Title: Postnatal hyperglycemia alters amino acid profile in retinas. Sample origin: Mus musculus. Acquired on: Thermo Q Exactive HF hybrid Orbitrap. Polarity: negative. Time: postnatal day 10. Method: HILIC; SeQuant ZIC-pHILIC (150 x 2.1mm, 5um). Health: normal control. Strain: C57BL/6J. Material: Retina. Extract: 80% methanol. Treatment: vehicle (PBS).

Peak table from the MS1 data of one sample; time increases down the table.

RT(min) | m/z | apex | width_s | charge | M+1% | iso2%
5.50 | 311.9743 | 4.4e4 | 20 | - | - | -
5.50 | 167.0161 | 3.1e4 | 18 | - | - | -
5.50 | 289.9924 | 2.4e4 | 14 | - | - | -
5.50 | 341.9789 | 1.3e4 | 18 | - | - | -
5.50 | 376.1220 | 1.2e4 | 19 | - | - | -
5.53 | 179.0338 | 1.8e4 | 20 | - | - | -
5.53 | 136.9902 | 1.7e4 | 20 | - | - | -
5.55 | 165.9776 | 4.2e4 | 17 | - | - | -
5.55 | 184.0619 | 3.1e4 | 18 | - | - | -
5.57 | 135.0300 | 3.5e4 | 8 | - | - | -
5.57 | 197.0822 | 1.2e4 | 10 | - | - | -
5.59 | 95.9789 | 8.0e4 | 142 | - | - | -
5.59 | 151.0113 | 1.2e4 | 15 | - | - | -
5.61 | 455.0966 | 1.9e4 | 11 | - | - | -
5.61 | 162.0219 | 1.7e4 | 22 | - | - | -
5.61 | 292.1398 | 1.7e4 | 29 | - | - | -
5.61 | 128.9406 | 1.3e4 | 15 | - | - | -
5.64 | 185.1107 | 1.3e4 | 111 | - | - | -
5.66 | 134.0170 | 4.1e4 | 11 | - | - | -
5.66 | 192.0326 | 2.5e4 | 25 | - | - | -
5.66 | 94.9959 | 2.0e4 | 45 | - | - | -
5.68 | 222.0763 | 4.2e4 | 21 | - | - | -
5.70 | 348.0132 | 1.8e4 | 26 | - | - | -
5.70 | 196.0397 | 1.5e4 | 25 | - | - | -
5.73 | 434.0277 | 2.1e4 | 24 | - | - | -
5.73 | 448.0402 | 1.7e4 | 33 | - | - | -
5.73 | 326.0558 | 1.4e4 | 27 | - | - | -
5.75 | 394.0353 | 4.3e4 | 25 | - | - | -
5.75 | 187.0616 | 4.2e4 | 13 | - | - | -
5.75 | 135.0300 | 3.2e4 | 16 | - | - | -
5.75 | 535.1920 | 1.6e4 | 18 | - | - | -
5.75 | 182.0462 | 1.2e4 | 8 | - | - | -
5.75 | 240.0883 | 1.2e4 | 21 | - | - | -
5.77 | 134.0737 | 8.6e4 | 16 | - | - | -
5.77 | 220.0389 | 3.4e4 | 16 | - | - | -
5.77 | 351.0748 | 3.0e4 | 25 | - | - | -
5.77 | 103.0024 | 1.9e4 | 16 | - | - | -
5.77 | 346.0152 | 1.4e4 | 29 | - | - | -
5.77 | 222.8765 | 1.2e4 | 37 | - | - | -
5.79 | 555.1680 | 5.7e4 | 18 | 1 | 25 | -
5.79 | 499.1591 | 1.9e4 | 25 | - | - | -
5.79 | 215.0928 | 1.2e4 | 21 | - | - | -
5.81 | 541.1719 | 4.1e4 | 17 | 1 | 19 | -
5.81 | 158.0461 | 3.2e4 | 21 | - | - | -
5.81 | 372.0533 | 2.6e4 | 25 | - | - | -
5.81 | 267.0865 | 2.5e4 | 22 | - | - | -
5.81 | 329.0669 | 2.2e4 | 22 | - | - | -
5.81 | 504.2213 | 1.8e4 | 22 | - | - | -
5.81 | 200.0012 | 1.6e4 | 15 | - | - | -
5.81 | 133.0145 | 1.2e4 | 5 | - | - | -
5.83 | 332.0609 | 4.6e4 | 24 | 1 | 15 | -
5.83 | 106.0202 | 3.1e4 | 18 | - | - | -
5.83 | 404.0331 | 1.8e4 | 29 | - | - | -
5.83 | 156.0279 | 1.3e4 | 24 | - | - | -
5.86 | 456.1304 | 7.4e4 | 18 | 1 | 20 | -
5.86 | 436.1944 | 2.6e4 | 26 | - | - | -
5.86 | 577.1501 | 1.6e4 | 22 | - | - | -
5.86 | 151.0058 | 1.2e4 | 19 | - | - | -
5.88 | 217.1185 | 2.5e4 | 22 | - | - | -
5.88 | 91.0051 | 1.6e4 | 33 | - | - | -
5.88 | 133.0147 | 1.5e4 | 16 | - | - | -
5.88 | 266.0111 | 1.2e4 | 18 | - | - | -
5.90 | 155.0450 | 4.1e4 | 21 | - | - | -
5.90 | 477.1771 | 2.7e4 | 22 | - | - | -
5.90 | 134.0072 | 1.6e4 | 17 | - | - | -
5.94 | 403.1159 | 6.4e4 | 20 | - | - | -
5.94 | 173.0456 | 1.9e4 | 9 | - | - | -
5.99 | 378.0721 | 3.5e4 | 12 | - | - | -
5.99 | 121.0282 | 3.1e4 | 10 | - | - | -
5.99 | 259.9582 | 1.5e4 | 17 | - | - | -
5.99 | 153.9932 | 1.3e4 | 25 | - | - | -
6.01 | 507.1819 | 1.2e4 | 16 | - | - | -
6.03 | 189.0030 | 5.4e4 | 24 | - | - | -
6.05 | 391.1038 | 4.4e4 | 14 | - | - | -
6.05 | 309.1121 | 4.4e4 | 25 | - | - | -
6.05 | 195.0323 | 3.6e4 | 18 | - | - | -
6.05 | 134.0729 | 3.0e4 | 22 | - | - | -
6.05 | 281.0986 | 2.9e4 | 22 | - | - | -
6.05 | 437.2134 | 2.7e4 | 17 | 1 | 22 | -
6.05 | 161.0079 | 1.8e4 | 25 | - | - | -
6.07 | 71.0126 | 6.6e4 | 18 | - | - | -
6.07 | 117.0181 | 5.2e4 | 24 | - | - | -
6.07 | 146.0810 | 2.2e4 | 25 | - | - | -
6.07 | 305.9772 | 1.6e4 | 17 | - | - | -
6.07 | 278.1187 | 1.4e4 | 28 | - | - | -
6.09 | 240.0846 | 9.8e4 | 20 | 1 | 13 | -
6.09 | 144.0289 | 1.9e4 | 20 | - | - | -
6.09 | 219.0996 | 1.3e4 | 26 | - | - | -
6.12 | 147.0663 | 1.0e5 | 5 | - | - | -
6.12 | 130.0398 | 1.0e5 | 23 | - | - | -
6.12 | 175.0614 | 8.0e4 | 23 | - | - | -
6.12 | 177.0771 | 7.9e4 | 23 | 1 | 9 | -
6.12 | 108.0190 | 7.5e4 | 22 | - | - | -
6.12 | 90.0085 | 6.8e4 | 6 | - | - | -
6.12 | 198.0775 | 6.4e4 | 23 | - | - | -
6.12 | 189.0771 | 6.3e4 | 24 | 1 | 10 | -
6.12 | 202.0725 | 5.2e4 | 16 | - | - | -
6.12 | 106.0597 | 4.6e4 | 18 | - | - | -
6.12 | 216.0882 | 4.4e4 | 22 | - | - | -
6.12 | 106.0197 | 3.7e4 | 12 | - | - | -
6.12 | 158.0460 | 3.7e4 | 15 | - | - | -
6.12 | 184.0619 | 3.5e4 | 15 | - | - | -
6.12 | 200.0932 | 3.5e4 | 39 | - | - | -
6.12 | 116.0241 | 3.5e4 | 8 | - | - | -
6.12 | 161.0458 | 3.5e4 | 33 | - | - | -
6.12 | 187.0616 | 3.4e4 | 23 | - | - | -
6.12 | 174.0774 | 3.3e4 | 15 | - | - | -
6.12 | 135.0663 | 3.2e4 | 24 | - | - | -
6.12 | 185.0821 | 2.7e4 | 5 | - | - | -
6.12 | 173.0458 | 2.3e4 | 6 | - | - | -
6.12 | 237.0887 | 2.3e4 | 16 | - | - | -
6.12 | 146.0347 | 2.2e4 | 17 | - | - | -
6.12 | 199.0727 | 2.2e4 | 22 | - | - | -
6.12 | 200.0568 | 2.0e4 | 44 | - | - | -
6.12 | 93.0082 | 1.8e4 | 47 | - | - | -
6.12 | 227.1042 | 1.8e4 | 22 | - | - | -
6.12 | 120.0190 | 1.6e4 | 39 | - | - | -
6.12 | 119.0350 | 1.5e4 | 12 | - | - | -
6.12 | 189.0883 | 1.4e4 | 24 | - | - | -
6.12 | 107.0149 | 1.3e4 | 33 | - | - | -
6.12 | 170.0461 | 1.3e4 | 9 | - | - | -
6.12 | 224.0933 | 1.1e4 | 36 | - | - | -
6.14 | 118.0398 | 8.7e4 | 15 | - | - | -
6.14 | 173.0822 | 6.2e4 | 23 | - | - | -
6.14 | 262.0667 | 4.8e4 | 18 | 1 | 12 | -
6.14 | 201.0773 | 2.8e4 | 15 | - | - | -
6.14 | 252.0997 | 2.2e4 | 22 | - | - | -
6.14 | 107.0550 | 1.7e4 | 17 | - | - | -
6.14 | 178.0723 | 1.7e4 | 6 | - | - | -
6.14 | 188.0932 | 1.7e4 | 17 | - | - | -
6.14 | 191.0564 | 1.5e4 | 5 | - | - | -
6.14 | 138.0296 | 1.3e4 | 36 | - | - | -
6.14 | 210.9851 | 1.3e4 | 32 | - | - | -
6.14 | 84.0272 | 1.3e4 | 30 | - | - | -
6.14 | 137.0708 | 1.2e4 | 22 | - | - | -
6.16 | 346.0492 | 2.1e4 | 17 | - | - | -
6.16 | 297.9720 | 1.6e4 | 16 | - | - | -
6.16 | 343.1176 | 1.4e4 | 14 | - | - | -
6.16 | 322.0766 | 1.3e4 | 21 | - | - | -
6.18 | 129.0181 | 7.4e4 | 26 | - | - | -
6.18 | 110.9567 | 4.9e4 | 12 | - | - | -
6.18 | 392.0683 | 3.3e4 | 18 | - | - | -
6.18 | 218.0440 | 1.8e4 | 24 | - | - | -
6.18 | 320.8950 | 1.4e4 | 28 | - | - | -
6.20 | 206.0459 | 3.4e4 | 47 | - | - | -
6.20 | 197.0419 | 2.0e4 | 16 | - | - | -
6.20 | 180.0404 | 1.6e4 | 17 | - | - | -
6.22 | 294.9031 | 3.6e4 | 31 | - | - | -
6.22 | 274.1114 | 2.6e4 | 28 | - | - | -
6.22 | 272.0182 | 1.9e4 | 40 | - | - | -
6.27 | 147.0664 | 8.5e4 | 9 | - | - | -
6.27 | 173.0458 | 2.2e4 | 7 | - | - | -
6.27 | 119.0350 | 1.7e4 | 12 | - | - | -
6.27 | 107.0153 | 1.3e4 | 12 | - | - | -
6.27 | 215.1042 | 1.2e4 | 15 | - | - | -
6.29 | 106.0201 | 3.7e4 | 13 | - | - | -
6.29 | 124.9996 | 2.4e4 | 18 | - | - | -
6.29 | 215.1280 | 1.9e4 | 26 | - | - | -
6.29 | 222.9140 | 1.3e4 | 32 | - | - | -
6.32 | 119.9934 | 5.9e4 | 14 | - | - | -
6.32 | 234.9316 | 1.8e4 | 32 | - | - | -
6.32 | 218.0077 | 1.3e4 | 11 | - | - | -
6.32 | 272.9212 | 1.2e4 | 34 | - | - | -
6.34 | 235.9529 | 2.2e4 | 24 | - | - | -
6.34 | 339.9827 | 2.2e4 | 18 | - | - | -
6.34 | 298.9130 | 2.1e4 | 40 | - | - | -
6.34 | 156.9418 | 2.0e4 | 41 | - | - | -
6.34 | 167.9306 | 1.8e4 | 12 | - | - | -
6.34 | 312.0107 | 1.8e4 | 29 | - | - | -
6.34 | 350.0504 | 1.1e4 | 14 | - | - | -
6.36 | 256.9188 | 7.2e4 | 11 | - | - | -
6.36 | 164.0566 | 5.4e4 | 22 | - | - | -
6.36 | 258.9158 | 2.7e4 | 12 | - | - | -
6.36 | 227.9917 | 1.9e4 | 15 | - | - | -
6.36 | 148.0062 | 1.7e4 | 17 | - | - | -
6.36 | 190.0169 | 1.2e4 | 20 | - | - | -
6.38 | 147.0664 | 6.7e4 | 8 | - | - | -
6.38 | 187.9989 | 4.3e4 | 17 | - | - | -
6.38 | 156.9538 | 2.0e4 | 33 | - | - | -
6.38 | 188.8965 | 1.7e4 | 8 | - | - | -
6.38 | 185.0820 | 1.5e4 | 8 | - | - | -
6.41 | 334.8958 | 3.0e4 | 23 | - | - | -
6.43 | 203.0316 | 2.9e4 | 17 | - | - | -
6.43 | 94.9963 | 2.7e4 | 14 | - | - | -
6.43 | 355.0155 | 1.7e4 | 15 | - | - | -
6.43 | 293.9638 | 1.6e4 | 17 | - | - | -
6.43 | 243.0245 | 1.2e4 | 18 | - | - | -
6.46 | 140.9769 | 1.7e4 | 34 | - | - | -
6.48 | 93.0001 | 7.2e4 | 31 | - | - | -
6.48 | 135.0440 | 2.7e4 | 24 | - | - | -
6.50 | 147.0664 | 7.5e4 | 16 | - | - | -
6.50 | 188.0567 | 2.2e4 | 16 | - | - | -
6.50 | 163.0389 | 1.5e4 | 20 | - | - | -
6.50 | 91.0388 | 1.3e4 | 63 | - | - | -
6.50 | 144.0654 | 1.1e4 | 23 | - | - | -
6.52 | 173.0459 | 1.7e4 | 26 | - | - | -
6.55 | 105.0445 | 6.9e4 | 12 | - | - | -
6.55 | 190.0724 | 4.1e4 | 31 | - | - | -
6.55 | 106.0205 | 2.6e4 | 11 | - | - | -
6.55 | 185.0821 | 1.9e4 | 13 | - | - | -
